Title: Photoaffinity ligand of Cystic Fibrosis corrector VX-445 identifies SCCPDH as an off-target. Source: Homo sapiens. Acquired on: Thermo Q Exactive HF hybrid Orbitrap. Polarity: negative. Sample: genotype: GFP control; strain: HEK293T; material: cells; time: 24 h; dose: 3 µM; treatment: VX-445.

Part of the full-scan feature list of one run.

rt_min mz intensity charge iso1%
7.33 256.985 4.4e4 - -
7.33 373.010 3.7e4 - -
7.33 308.998 3.4e4 - -
7.33 217.013 2.9e4 - -
7.33 368.999 2.9e4 - -
7.33 401.005 2.7e4 - -
7.33 180.989 2.5e4 - -
7.33 173.093 2.4e5 1 10
7.33 202.997 1.2e5 - -
7.33 304.079 9.1e4 - -
7.33 260.094 8.9e4 1 13
7.33 72.009 7.6e4 - -
7.33 226.995 3.1e4 - -
7.33 317.007 3.1e4 - -
7.33 379.040 2.3e4 - -
7.34 144.991 4.9e4 - -
7.34 337.034 3.3e4 - -
7.34 304.984 3.1e4 - -
7.34 275.065 2.8e4 - -
7.34 192.989 2.8e4 - -
7.34 232.935 2.4e4 - -
7.34 390.870 3.1e4 - -
7.34 389.006 2.3e4 - -
7.35 200.973 4.3e4 - -
7.35 146.987 3.3e4 - -
7.35 84.009 2.8e4 - -
7.35 285.001 3.7e4 - -
7.35 128.996 2.7e4 - -
7.35 333.018 2.7e4 - -
7.36 903.466 7.5e4 1 49
7.36 182.057 4.7e4 - -
7.36 116.071 3.0e4 - -
7.36 433.012 2.7e4 - -
7.36 152.996 3.2e4 - -
7.36 142.050 2.8e4 - -
7.37 358.136 2.3e5 1 14
7.37 383.015 2.8e4 - -
7.37 334.998 2.4e4 - -
7.37 177.033 2.2e4 - -
7.38 203.103 5.3e4 - -
7.38 118.053 4.1e4 - -
7.38 903.967 6.7e4 - -
7.38 399.010 2.8e4 - -
7.39 239.077 6.4e4 - -
7.39 277.051 6.9e4 - -
7.39 149.045 3.0e4 - -
7.40 275.054 2.3e5 - -
7.40 302.073 1.1e5 - -
7.40 105.019 2.5e4 - -
7.41 217.976 3.0e4 - -
7.41 186.038 1.7e5 - -
7.41 130.992 3.5e4 - -
7.42 243.098 1.8e5 1 13
7.42 190.017 1.6e5 - -
7.42 187.941 1.4e5 - -
7.42 235.003 4.6e4 - -
7.42 216.087 3.3e4 - -
7.42 260.958 9.3e4 - -
7.42 115.003 3.6e4 - -
7.42 252.994 3.2e4 - -
7.42 430.102 2.6e4 - -
7.43 138.984 1.6e5 - -
7.43 153.000 2.7e4 - -
7.43 191.019 5.1e4 - -
7.43 229.937 2.9e4 - -
7.43 367.003 2.5e4 - -
7.44 112.040 1.8e5 1 6
7.44 190.017 1.7e5 - -
7.44 232.932 6.2e4 - -
7.44 188.981 3.7e4 - -
7.44 138.984 1.7e5 - -
7.44 127.000 3.3e4 - -
7.44 299.016 3.0e4 - -
7.44 220.988 3.8e4 - -
7.45 303.055 9.6e4 1 16
7.45 321.049 8.9e4 - -
7.45 410.032 6.3e4 - -
7.45 347.075 3.7e4 - -
7.46 343.048 4.9e4 - -
7.46 364.026 3.9e4 - -
7.46 374.094 3.2e4 - -
7.47 240.051 1.1e5 1 13
7.47 219.955 3.0e4 - -
7.47 110.024 6.1e4 - -
7.47 106.041 3.9e4 - -
7.47 432.013 2.3e4 - -
7.48 322.066 5.9e4 - -
7.48 419.988 3.3e4 - -
7.49 414.985 2.3e4 - -
7.50 462.003 3.0e4 - -
7.51 663.115 4.6e4 1 26
7.51 440.021 2.8e4 - -
7.51 641.133 2.2e4 1 26
7.52 194.012 4.2e4 - -
7.52 130.050 2.3e4 - -
7.52 685.097 2.2e4 - -
7.55 290.088 5.3e4 - -
7.57 211.001 5.0e4 - -
7.58 228.064 2.5e4 - -
7.61 229.083 3.4e4 - -
7.69 146.965 4.9e4 - -
7.72 387.115 8.5e4 - -
7.72 377.086 3.3e4 - -
7.73 404.105 3.1e4 - -
7.73 164.038 3.6e4 - -
7.74 213.049 4.9e4 - -
7.75 128.035 2.3e5 - -
7.75 91.030 2.5e4 - -
7.76 236.015 3.4e4 - -
7.76 231.023 4.6e4 - -
7.76 127.050 4.0e4 - -
7.76 314.097 3.0e4 - -
7.77 116.928 1.5e5 - -
7.77 488.162 4.3e4 1 23
7.77 214.033 4.2e4 - -
7.78 168.027 7.1e4 - -
7.78 511.079 2.6e4 - -
7.79 188.981 2.7e4 - -
7.80 104.035 2.3e5 - -
7.80 359.045 5.2e4 - -
7.80 287.987 2.4e4 - -
7.80 331.055 2.2e4 - -
7.80 337.063 2.4e5 - -
7.80 244.023 5.3e4 - -
7.80 506.098 5.2e4 1 23
7.80 346.010 5.0e4 1 15
7.80 369.000 4.9e4 - -
7.80 349.019 3.9e4 - -
7.80 185.006 3.9e4 - -
7.80 538.036 2.2e4 1 27
7.81 112.985 2.2e5 - -
7.81 133.013 1.9e5 - -
7.81 293.099 9.4e4 - -
7.81 170.990 9.2e4 - -
7.81 202.997 5.7e4 - -
7.81 94.995 5.4e4 - -
7.81 331.046 3.9e4 - -
7.81 285.000 3.3e4 - -
7.81 153.000 3.0e4 - -
7.81 115.003 2.4e4 - -
7.81 183.970 6.3e4 - -
7.81 420.199 4.6e4 1 19
7.81 267.010 3.3e4 - -
7.81 129.019 2.7e4 - -
7.81 317.007 2.6e4 - -
7.81 367.004 2.2e4 - -
7.82 266.005 8.9e4 - -
7.82 347.018 7.4e4 - -
7.82 435.040 4.6e4 1 21
7.82 452.171 4.2e4 - -
7.82 484.116 4.0e4 1 19
7.82 338.066 2.9e4 - -
7.82 252.994 2.6e4 - -
7.82 116.025 2.3e4 - -
7.82 191.019 1.1e5 - -
7.82 371.001 2.4e4 - -
7.82 211.005 2.3e4 - -
7.83 245.971 1.1e5 1 7
7.83 147.042 5.2e4 - -
7.83 220.988 3.1e4 - -
7.83 232.932 2.6e4 - -
7.83 299.016 2.3e4 - -
7.83 286.974 1.1e5 1 14
7.83 135.029 8.4e4 - -
7.83 316.084 5.4e4 - -
7.83 334.997 2.8e4 - -
7.83 349.013 2.4e4 - -
7.83 235.003 3.2e4 - -
7.83 343.995 2.3e4 - -
7.84 187.941 5.0e4 - -
7.85 133.013 2.0e5 - -
7.86 74.025 6.2e4 - -
7.86 414.078 6.8e4 - -
7.86 436.060 2.9e4 - -
7.86 728.154 2.3e4 - -
7.87 295.052 2.3e4 - -
7.87 273.071 5.4e4 - -
7.88 133.013 1.9e5 - -
7.88 232.932 2.2e4 - -
7.89 168.990 5.3e4 - -
7.90 172.022 2.7e4 - -
7.90 236.015 2.6e4 - -
7.91 243.027 2.4e4 - -
7.91 106.041 5.9e4 - -
7.91 403.149 3.1e4 - -
7.94 354.073 3.3e4 - -
7.94 135.029 1.2e5 1 5
7.94 95.025 2.9e4 - -
7.95 131.045 1.3e5 - -
7.95 217.083 3.6e4 - -
7.96 370.088 7.0e4 1 13
7.96 559.204 3.5e4 1 23
7.96 113.035 2.2e4 - -
7.97 243.083 2.5e4 - -
7.99 438.076 2.4e4 - -
7.99 195.008 7.6e4 - -
8.00 88.040 2.4e4 - -
8.03 134.865 3.2e4 - -
8.04 359.169 2.3e4 - -
8.06 190.928 5.1e4 - -
